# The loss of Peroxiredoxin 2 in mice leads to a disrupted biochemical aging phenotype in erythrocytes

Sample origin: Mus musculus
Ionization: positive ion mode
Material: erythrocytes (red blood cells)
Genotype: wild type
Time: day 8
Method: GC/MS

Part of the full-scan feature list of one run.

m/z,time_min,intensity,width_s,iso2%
416.2,15.70,6.6e4,2,-
295.1,15.70,6.4e4,5,-
357.2,15.70,6.3e4,4,-
339.3,15.70,8.7e4,3,-
400.1,15.71,7.4e4,1,-
161.1,15.71,6.9e4,2,-
205.6,15.72,2.1e5,3,-
265.8,15.72,7.1e4,2,-
251.2,15.73,7.7e4,3,-
176.3,15.73,7.2e4,2,-
146.5,15.73,1.5e5,2,-
203.2,15.73,6.3e4,5,-
279.5,15.74,7.6e4,1,-
116.9,15.74,7.1e4,2,-
328.1,15.74,8.3e4,2,-
323.2,15.74,6.4e4,1,-
249.0,15.75,1.0e5,4,-
340.5,15.75,1.8e5,4,-
197.3,15.75,7.3e4,4,-
280.2,15.75,1.2e5,5,-
219.2,15.75,7.3e4,1,-
148.1,15.76,1.2e5,3,-
135.1,15.76,1.1e5,6,-
204.3,15.76,1.1e5,4,-
401.2,15.76,7.8e4,1,-
222.1,15.76,6.7e4,3,-
194.1,15.77,6.5e4,5,-
221.1,15.77,2.2e5,2,-
223.2,15.77,8.1e4,2,-
268.1,15.77,8.7e4,2,-
115.2,15.77,7.8e4,1,-
96.8,15.77,7.3e4,3,-
87.1,15.77,6.8e4,1,-
339.3,15.78,6.9e4,2,-
95.4,15.79,1.5e5,1,-
414.9,15.79,8.3e4,2,-
176.3,15.79,6.2e4,1,-
81.0,15.79,7.2e4,3,-
72.3,15.80,2.0e5,1,-
176.8,15.80,8.2e4,2,-
204.8,15.80,1.3e5,1,-
132.9,15.81,2.0e5,2,-
339.9,15.81,6.9e4,3,-
264.7,15.82,1.1e5,2,-
210.1,15.82,9.0e4,2,-
117.1,15.82,8.5e4,3,-
431.2,15.82,6.9e4,2,-
356.1,15.82,1.3e5,2,-
145.1,15.82,6.4e4,2,-
179.1,15.82,6.2e4,2,-
195.2,15.82,6.1e4,3,-
279.3,15.82,7.6e4,2,-
86.8,15.82,6.4e4,2,-
399.1,15.82,6.4e4,2,-
269.2,15.82,6.3e4,2,-
415.1,15.83,1.0e5,3,-
401.1,15.83,9.3e4,2,-
118.7,15.84,8.7e4,4,-
103.0,15.84,6.7e4,2,-
133.5,15.84,7.4e4,2,-
416.0,15.84,6.9e4,2,-
279.9,15.85,8.7e4,2,-
115.1,15.85,6.4e4,2,-
203.3,15.85,6.3e4,3,-
269.2,15.85,6.2e4,2,-
430.2,15.85,1.2e5,7,-
146.2,15.86,1.5e5,1,-
340.3,15.86,1.1e5,1,-
71.3,15.86,8.0e4,1,-
131.1,15.86,6.6e4,3,-
177.1,15.86,1.2e5,5,-
268.2,15.86,7.5e4,3,-
253.1,15.87,6.3e4,4,-
295.1,15.87,7.7e4,2,-
415.3,15.87,7.2e4,2,-
356.3,15.87,1.0e5,2,-
266.6,15.87,1.0e5,2,-
328.1,15.88,6.3e4,2,-
280.4,15.88,2.4e5,1,-
163.1,15.89,7.9e4,3,-
205.2,15.89,1.7e5,3,-
77.2,15.89,6.9e4,5,-
222.2,15.89,6.0e4,2,-
343.4,15.90,7.9e4,2,-
132.2,15.90,7.0e4,2,-
176.7,15.90,1.2e5,1,-
265.1,15.90,1.6e5,7,-
279.9,15.91,1.1e5,2,-
219.2,15.91,6.4e4,1,-
72.4,15.91,2.7e5,2,-
75.4,15.92,6.8e4,1,-
549.0,15.92,5.9e4,2,-
116.8,15.92,6.0e4,2,-
357.1,15.92,5.9e4,1,-
205.6,15.92,1.8e5,3,-
355.2,15.92,1.4e5,2,-
343.1,15.92,1.3e5,5,-
190.2,15.93,9.5e4,1,-
429.2,15.93,1.6e5,2,-
203.2,15.94,7.6e4,3,-
